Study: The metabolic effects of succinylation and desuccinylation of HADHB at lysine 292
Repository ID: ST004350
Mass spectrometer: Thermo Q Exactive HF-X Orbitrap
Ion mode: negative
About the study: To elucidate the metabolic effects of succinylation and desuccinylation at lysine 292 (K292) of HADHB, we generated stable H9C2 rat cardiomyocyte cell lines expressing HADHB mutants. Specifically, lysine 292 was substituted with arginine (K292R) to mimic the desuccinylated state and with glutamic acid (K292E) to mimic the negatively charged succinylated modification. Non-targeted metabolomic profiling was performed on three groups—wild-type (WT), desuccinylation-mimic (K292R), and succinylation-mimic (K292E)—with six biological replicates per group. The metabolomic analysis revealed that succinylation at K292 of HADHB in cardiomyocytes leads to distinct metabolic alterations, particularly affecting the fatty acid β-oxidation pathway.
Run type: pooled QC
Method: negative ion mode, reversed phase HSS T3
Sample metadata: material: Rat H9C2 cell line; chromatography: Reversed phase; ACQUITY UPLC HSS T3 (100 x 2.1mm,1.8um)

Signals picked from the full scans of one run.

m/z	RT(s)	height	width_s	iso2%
126.001	151	6.0e5	13	-
246.080	151	5.9e5	3	-
276.884	151	5.0e5	24	-
175.061	151	4.8e5	5	-
328.151	151	4.5e5	4	-
119.946	152	7.2e5	82	-
127.039	153	2.9e6	22	-
113.054	153	7.7e5	22	-
83.049	153	6.4e5	16	-
306.973	153	5.9e5	8	-
170.044	153	5.5e5	25	-
784.145	153	2.7e6	8	-
383.050	153	9.6e5	5	-
252.088	153	9.4e5	9	-
119.038	153	7.3e5	4	-
162.048	153	4.5e5	14	-
209.989	154	1.7e6	8	-
391.571	154	1.4e6	8	-
293.113	154	1.0e6	6	-
96.955	154	6.0e5	12	-
227.030	154	5.8e5	7	-
184.985	154	5.4e5	41	-
187.014	155	4.3e6	16	-
282.956	155	1.1e6	11	-
281.100	155	9.6e5	5	-
297.944	155	8.2e5	6	-
152.883	155	6.8e5	48	-
144.991	155	4.4e5	12	-
249.014	156	2.5e6	16	-
85.028	156	1.3e6	30	-
128.671	156	9.7e5	9	-
452.116	156	7.0e5	7	-
213.186	156	5.4e5	35	-
162.838	156	3.1e6	68	-
153.022	156	1.2e6	8	-
129.440	156	9.8e5	8	-
111.044	156	6.5e5	14	-
184.885	156	6.1e5	41	-
119.053	156	5.9e5	13	-
154.919	156	5.8e5	17	-
217.028	156	5.2e5	9	-
186.865	156	4.8e5	6	-
180.989	156	4.6e5	15	-
195.810	156	4.5e5	20	-
390.562	157	2.8e6	9	-
298.930	157	6.8e5	33	-
303.083	157	6.6e5	73	-
293.062	157	6.5e5	9	-
197.808	157	6.1e5	10	-
169.991	157	5.4e5	11	-
160.841	158	3.6e6	63	-
782.132	158	9.0e5	11	-
263.139	158	6.4e5	7	-
144.044	158	5.9e5	38	-
155.034	158	5.8e5	7	-
110.898	158	5.6e5	23	-
272.842	158	5.1e5	20	-
171.027	159	1.6e6	108	-
327.113	159	7.3e5	99	-
150.886	159	6.8e5	44	-
174.946	159	6.2e5	53	-
112.998	159	5.9e5	152	-
576.906	159	5.6e5	8	-
234.868	159	4.9e5	27	-
434.130	159	2.0e6	13	-
426.144	159	1.1e6	5	-
250.144	159	1.0e6	109	-
504.944	159	5.7e5	8	-
92.923	159	4.8e5	38	-
305.022	160	1.3e6	65	-
273.055	160	1.1e6	7	-
611.144	160	5.0e5	6	-
223.018	161	3.5e6	71	-
394.058	161	3.0e6	5	-
142.019	161	2.5e6	114	-
386.113	161	1.1e6	8	-
359.077	161	8.9e5	5	-
309.032	161	8.6e5	5	-
192.066	161	6.0e5	11	-
158.126	161	5.1e5	44	-
149.023	161	4.4e5	12	-
403.554	162	3.8e6	23	-
154.050	162	5.8e5	7	-
141.029	162	5.7e5	50	-
107.035	162	5.5e5	8	-
88.987	162	5.0e5	14	-
157.012	162	4.7e5	54	-
577.278	163	1.8e6	4	-
316.187	163	8.6e5	4	-
198.975	163	8.2e5	27	-
282.967	163	6.0e5	10	-
138.134	163	5.6e5	21	-
94.029	163	5.2e5	41	-
114.060	163	4.5e5	32	-
588.211	163	8.1e5	4	-
313.100	163	7.9e5	7	-
277.122	163	7.8e5	7	-
344.181	163	5.2e5	5	-
188.092	164	1.5e6	7	-
454.572	164	9.8e5	20	-
244.065	164	5.0e5	39	-
252.905	164	4.8e5	18	-
244.174	164	4.5e5	4	-
219.107	165	9.3e5	6	-
110.035	165	6.3e5	26	-
182.045	165	5.2e5	11	-
218.103	165	2.7e6	13	-
385.153	165	2.3e6	6	-
138.055	165	1.7e6	7	-
300.192	165	6.6e5	6	-
565.050	165	5.4e5	12	-
771.316	166	5.8e6	6	10
243.171	166	2.5e6	6	-
793.298	166	1.1e6	5	-
253.217	166	6.1e5	71	-
422.106	166	5.9e5	12	-
133.013	168	5.3e5	87	-
168.066	168	5.0e5	14	-
383.051	168	4.5e5	20	-
196.010	169	1.2e6	8	-
329.123	169	8.1e5	8	-
119.038	169	7.9e5	25	-
106.040	169	2.9e6	6	-
273.127	169	1.1e6	5	-
99.019	169	7.0e5	14	-
82.029	169	6.9e5	10	-
91.028	169	5.5e5	33	-
169.061	169	5.1e5	16	-
199.060	169	4.7e5	10	-
179.046	169	4.4e5	14	-
157.061	169	4.4e5	5	-
404.055	170	1.2e6	23	-
252.100	170	6.7e5	8	-
860.397	170	6.4e5	3	-
140.034	170	5.9e5	75	-
314.978	170	5.0e5	49	-
422.159	171	7.3e5	11	-
126.019	171	4.5e5	9	-
157.050	172	3.4e6	9	-
201.076	172	9.7e5	47	-
638.421	172	6.1e5	6	-
87.011	172	4.7e5	59	-
404.148	172	4.5e6	14	-
137.023	172	3.4e6	10	-
426.130	172	6.8e5	14	-
236.931	173	9.0e5	47	-
188.038	173	8.8e5	11	-
320.124	173	5.1e5	3	-
328.059	173	5.0e5	24	-
243.171	174	3.8e6	5	-
848.440	174	8.1e5	4	-
93.033	174	7.4e5	11	-
847.948	174	5.0e5	5	-
100.039	174	4.8e5	59	-
742.169	175	8.6e5	7	-
172.991	175	5.1e5	7	-
154.050	175	4.4e5	64	-
352.131	175	2.5e6	5	-
141.055	175	1.2e6	75	-
370.579	175	9.6e5	8	-
286.522	175	4.8e5	23	-
468.281	176	8.9e5	6	-
784.144	176	6.1e5	17	-
260.053	176	5.4e5	10	-
208.930	177	1.1e6	63	-
134.060	178	8.5e5	7	-
236.009	178	5.8e5	5	-
258.135	178	4.6e5	6	-
159.065	178	4.2e6	9	-
260.096	178	2.9e6	6	-
232.974	178	2.7e6	99	-
282.078	178	4.4e5	5	-
839.464	179	6.9e5	6	-
604.356	179	5.9e5	5	-
182.118	179	5.5e5	5	-
297.944	179	4.9e5	11	-
539.129	179	4.9e5	5	-
405.189	180	5.8e5	8	-
227.013	180	4.9e5	9	-
172.105	181	1.1e6	105	-
429.234	181	1.0e6	5	-
96.962	181	6.8e5	34	-
299.005	181	4.7e5	19	-
179.070	181	6.3e5	8	-
156.029	181	5.0e5	58	-
210.076	181	4.6e5	15	-
196.060	181	4.6e5	14	-
188.074	181	4.4e5	9	-
252.087	182	1.7e6	8	-
109.028	182	9.3e5	8	-
454.146	182	8.0e5	5	-
464.227	182	4.9e5	4	-
145.086	183	2.8e6	14	-
136.039	183	5.8e5	11	-
163.039	184	1.7e6	10	-
984.389	184	1.2e6	5	-
277.155	184	1.0e6	4	-
570.278	184	8.4e5	5	-
186.113	184	7.9e5	8	-
985.380	184	6.5e5	5	-
509.673	184	6.3e5	5	-
289.071	184	4.9e5	4	-
491.687	185	2.3e6	5	-
108.044	185	7.5e5	19	-
195.810	185	6.1e5	35	-
167.034	185	5.3e5	17	-
278.994	186	1.4e6	9	-
241.119	186	1.3e6	6	-
96.976	186	8.8e5	22	-
227.004	186	4.6e5	11	-
146.024	186	4.6e5	20	-
225.007	187	3.3e6	11	-
146.965	187	8.4e5	3	-
121.038	187	4.8e5	44	-
612.273	187	1.8e6	7	-
187.133	187	4.9e5	14	-
226.007	188	7.1e5	8	-
192.957	188	6.6e5	65	-
88.011	188	6.0e5	85	-
133.049	188	5.9e5	58	-
203.092	189	7.4e5	8	-
473.259	190	1.3e6	7	-
236.095	190	8.8e5	5	-
449.214	190	7.2e5	6	-
158.081	190	3.2e6	17	-
289.027	190	8.1e5	10	-
351.027	190	6.3e5	5	-
329.046	190	5.0e5	7	-
79.956	190	4.4e5	20	-
313.073	191	7.6e5	8	-
211.045	191	7.1e5	6	-
760.923	192	6.5e5	3	-
238.107	193	1.7e6	6	-
215.091	193	8.6e5	19	-
214.063	193	7.3e5	6	-
277.155	193	2.3e6	5	-
178.086	193	5.1e5	5	-
197.807	194	6.1e5	42	-
577.293	195	1.3e6	4	-
149.023	195	1.1e6	8	-
501.177	195	9.2e5	5	-
673.371	195	8.0e5	7	-
275.103	195	7.0e5	7	-
368.146	195	6.1e5	17	-
257.239	195	4.6e5	49	-
438.666	196	5.1e6	7	-
333.111	196	2.1e6	6	-
410.563	196	2.0e6	20	-
784.145	196	9.3e5	18	-
593.275	196	8.0e5	6	-
180.989	196	4.7e5	38	-
210.929	196	4.9e5	43	-
314.905	196	4.8e5	20	-
125.060	196	4.7e5	35	-
878.338	197	1.0e6	7	-
144.074	197	6.7e5	26	-
189.029	197	6.6e5	11	-
127.014	197	6.3e5	47	-
274.070	197	4.5e5	7	-
118.040	198	1.9e6	6	-
391.570	198	1.8e6	11	-
106.040	198	1.2e6	7	-
488.158	198	7.0e5	8	-
493.239	198	7.0e5	5	-
289.086	198	6.0e5	10	-
785.147	198	4.9e5	12	-
231.080	199	5.2e6	6	-
125.023	199	2.1e6	18	-
197.093	199	1.3e6	7	-
517.286	199	1.0e6	7	-
185.081	199	2.3e6	49	-
213.074	199	1.0e6	13	-
339.068	199	5.0e5	12	-
526.786	200	6.6e5	7	-
132.073	201	2.3e6	11	-
85.065	201	6.6e5	11	-
268.117	201	6.5e5	5	-
163.075	201	5.4e5	24	-
185.027	201	4.6e5	12	-
193.007	202	1.2e6	5	-
277.016	202	1.2e6	11	-
125.096	202	4.4e5	18	-
213.963	202	4.0e6	11	-
573.116	202	1.5e6	10	-
468.144	202	8.0e5	5	-
222.090	202	7.4e5	5	-
717.411	202	5.1e5	4	-
172.097	204	2.8e6	14	-
153.019	204	7.6e5	10	-
380.084	204	5.6e5	12	-
525.277	204	5.1e5	3	-
379.084	205	2.5e6	10	-
436.120	205	1.7e6	11	-
759.180	205	1.1e6	8	-
392.073	205	6.5e5	7	-
731.413	205	5.9e5	4	-
394.069	205	1.3e6	4	-
431.227	205	7.2e5	6	-
416.052	205	5.9e5	4	-
418.165	205	5.1e5	12	-
240.124	206	3.9e6	5	-
372.087	206	2.9e6	4	-
202.107	206	2.6e6	9	-
467.205	206	1.0e6	7	-
561.313	206	7.7e5	5	-
354.051	206	5.7e5	5	-
321.094	206	5.1e5	6	-
138.055	207	9.2e5	11	-
338.047	207	6.6e5	14	-
479.194	208	4.4e6	5	-
229.054	208	7.9e5	12	-
141.091	208	6.1e5	32	-
245.048	208	1.4e6	12	-
179.034	208	1.3e6	42	-
274.127	208	1.2e6	10	-
158.060	208	6.2e5	15	-
401.219	208	5.0e5	4	-
726.196	209	1.1e6	7	-
167.037	209	4.7e5	7	-
177.091	209	4.7e5	22	-
385.129	210	2.0e6	5	-
493.040	210	1.3e6	11	-
301.047	210	8.0e5	7	-
285.103	210	7.8e5	10	-
364.186	210	6.0e5	5	-
232.072	210	4.5e5	11	-
128.052	210	4.5e5	13	-
374.086	211	2.1e6	11	-
439.075	211	1.8e6	6	-
455.087	211	1.5e6	11	-
411.058	211	1.3e6	11	-
579.024	211	5.1e5	32	-
462.189	211	1.8e6	11	-
353.100	211	8.4e5	5	-
288.127	211	7.9e5	4	-
389.078	211	5.4e5	13	-
117.074	211	5.0e5	12	-
564.301	212	6.8e5	3	-
126.030	212	4.9e5	9	-
199.097	213	4.8e6	8	-
329.094	213	4.5e6	10	-
77.028	213	5.0e5	7	-
170.044	213	5.0e5	44	-
471.061	214	3.7e6	11	-
703.208	214	3.3e6	8	-
409.059	214	3.2e6	11	-
137.071	214	2.4e6	10	-
76.777	214	2.0e6	11	-
387.077	214	1.8e6	11	-
725.189	214	1.8e6	8	-
76.780	214	1.5e6	10	-
117.033	214	1.3e6	10	-
164.034	214	1.2e6	9	-
706.390	214	8.8e5	5	-
747.176	214	8.6e5	5	-
638.317	214	8.3e5	5	-
282.966	214	8.0e5	11	-
433.038	214	6.6e5	9	-
176.092	214	5.5e5	33	-
301.005	214	4.5e5	6	-
127.075	214	2.2e6	9	-
431.040	214	1.5e6	11	-
179.069	214	1.3e6	7	-
602.796	214	1.1e6	4	-
375.080	214	8.2e5	8	-
863.957	214	7.9e5	5	-
775.425	214	7.0e5	4	-
82.016	214	5.9e5	11	-
111.080	215	9.1e5	17	-
233.092	215	6.3e5	14	-
357.120	215	6.2e5	4	-
154.091	216	3.3e6	8	-
83.024	216	2.4e6	5	-
206.082	216	1.7e6	6	-
199.133	216	1.0e6	101	-
96.976	216	6.8e5	23	-
504.202	216	5.8e5	7	-
121.038	216	5.6e5	40	-
255.052	216	5.3e5	8	-
213.076	216	4.6e5	17	-
180.989	216	4.5e5	35	-
145.086	217	2.9e6	7	-
195.064	217	9.5e5	11	-
441.080	217	6.9e5	4	-
164.835	217	6.5e5	29	-
642.291	217	6.0e5	7	-
198.081	217	1.5e6	7	-
585.753	217	7.1e5	5	-
223.029	217	4.9e5	11	-
165.054	218	3.0e6	7	-
236.092	218	1.9e6	7	-
234.157	218	4.4e5	8	-
270.117	219	1.5e6	11	-
213.112	219	7.2e5	38	-
108.901	219	5.2e5	17	-
317.117	220	1.1e6	6	-
183.065	220	6.6e5	13	-
434.160	220	4.4e6	5	-
120.045	220	3.8e6	6	-
83.024	220	2.5e6	3	-
